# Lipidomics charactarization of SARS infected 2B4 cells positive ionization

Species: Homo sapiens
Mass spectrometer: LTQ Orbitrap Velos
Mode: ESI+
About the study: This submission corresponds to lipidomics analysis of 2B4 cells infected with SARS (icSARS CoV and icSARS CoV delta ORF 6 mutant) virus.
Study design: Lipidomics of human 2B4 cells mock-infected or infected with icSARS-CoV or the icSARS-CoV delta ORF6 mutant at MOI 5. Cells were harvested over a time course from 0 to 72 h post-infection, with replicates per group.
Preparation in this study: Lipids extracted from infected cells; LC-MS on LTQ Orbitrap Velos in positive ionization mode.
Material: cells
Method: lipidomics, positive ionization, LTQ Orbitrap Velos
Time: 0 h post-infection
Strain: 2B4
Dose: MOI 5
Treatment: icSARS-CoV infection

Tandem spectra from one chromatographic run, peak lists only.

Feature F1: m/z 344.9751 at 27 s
184.9959[4] | 199.0490[3] | 213.0844[6] | 217.1043[3] | 227.0824[3]
245.1388[3] | 283.0745[3] | 285.0704[3] | 299.1564[5] | 301.1332[6]
302.9928[3] | 307.9890[3] | 309.1075[7] | 317.0819[6] | 326.1835[21]
327.1371[100] | 328.1033[12] | 328.9862[3]

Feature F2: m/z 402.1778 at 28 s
228.0687[5] | 283.2259[7] | 307.1269[6] | 320.3170[3] | 340.2061[5]
342.1359[5] | 349.0838[3] | 356.1659[7] | 358.1434[12] | 366.1964[12]
367.1701[17] | 374.1364[11] | 380.4704[3] | 384.1905[100] | 385.1655[85]
386.9664[5] | 392.9951[22] | 393.7701[8]

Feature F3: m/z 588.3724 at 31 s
381.2159[6] | 383.1943[13] | 399.2161[34] | 526.3235[5] | 528.1370[8]
535.3546[14] | 544.2788[18] | 552.3005[12] | 553.3153[88] | 557.6245[6]
560.2945[5] | 570.2995[98] | 571.3080[90] | 575.2965[13] | 576.2094[7]
577.0162[5] | 578.9495[20] | 579.8393[100]

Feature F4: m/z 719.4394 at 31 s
130.1597[14] | 133.0853[100] | 140.8143[20] | 151.0438[16] | 184.0719[27]
187.9917[15] | 221.2303[15] | 234.8892[21] | 260.8224[16] | 309.2787[21]
316.9153[17] | 330.1468[14] | 387.2568[16] | 451.0375[16] | 635.1583[18]
701.3921[37]

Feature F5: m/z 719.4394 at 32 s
621.5508[6] | 657.5165[9] | 659.3985[9] | 673.3381[7] | 675.3245[14]
676.4821[7] | 677.3821[6] | 678.8806[9] | 683.2879[17] | 684.3419[15]
692.7982[8] | 701.3630[100] | 702.3159[46] | 703.2555[6] | 707.9753[73]
710.1224[19] | 711.0766[10] | 713.4980[7]

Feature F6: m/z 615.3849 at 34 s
359.0802[5] | 553.2568[6] | 555.2795[9] | 556.4883[5] | 571.2833[16]
572.3380[12] | 579.3062[11] | 580.2869[12] | 595.5433[6] | 597.2831[100]
598.2186[56] | 599.1084[7] | 600.0287[9] | 603.1390[5] | 604.3571[6]
605.4709[7] | 606.4813[65] | 615.3856[24]

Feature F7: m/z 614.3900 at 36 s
357.0476[14] | 358.0228[10] | 359.0403[10] | 426.5081[5] | 542.3896[6]
552.2755[6] | 554.4589[9] | 561.4220[9] | 570.2768[13] | 571.2424[7]
578.2536[14] | 579.3291[25] | 591.8856[7] | 596.3114[97] | 597.3901[100]
601.4633[12] | 605.6681[72] | 606.4344[22]

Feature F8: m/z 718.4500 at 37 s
309.2813[14] | 577.6491[6] | 620.4361[7] | 635.4141[6] | 656.4762[7]
658.3666[11] | 659.4007[6] | 674.1656[19] | 675.3109[11] | 682.3712[11]
683.3743[18] | 700.3730[91] | 701.2239[100] | 702.2008[7] | 707.4065[8]
709.2714[21] | 709.9725[9] | 711.8342[6]

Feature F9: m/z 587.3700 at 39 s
489.3746[8] | 527.3145[18] | 529.2879[7] | 533.3466[7] | 543.3329[14]
544.1979[7] | 551.4597[16] | 552.2917[7] | 565.0003[8] | 565.8892[8]
567.0322[6] | 568.7667[17] | 569.4091[100] | 570.2706[51] | 575.4260[11]
576.2769[13] | 578.0191[28] | 579.0386[34]

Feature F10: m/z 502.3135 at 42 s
119.0857[4] | 121.0279[100] | 133.0855[6] | 143.9123[5] | 149.9809[4]
197.0591[16] | 247.0748[5] | 333.0753[14] | 361.2790[6] | 391.3876[4]
395.0664[8] | 409.1045[56] | 451.9540[4] | 474.1074[7] | 485.1284[18]

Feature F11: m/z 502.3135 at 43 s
281.0612[6] | 352.9177[6] | 361.3073[21] | 415.1703[8] | 430.3515[5]
442.2317[12] | 458.2718[25] | 459.1622[11] | 466.4006[11] | 467.2491[16]
480.4552[11] | 483.5829[12] | 484.2672[81] | 485.2727[100] | 493.0605[27]
493.9564[24] | 496.5041[7] | 502.3113[29]

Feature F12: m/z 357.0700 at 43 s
91.0570[19] | 93.0533[5] | 95.0852[4] | 108.0439[25] | 109.0472[2]
123.1167[2] | 217.1937[1] | 229.1552[1] | 247.0758[2] | 263.0437[5]
268.9953[5] | 270.9744[7] | 285.0083[27] | 286.0085[18] | 287.0052[100]
327.0352[2] | 338.2153[4] | 341.0338[3]
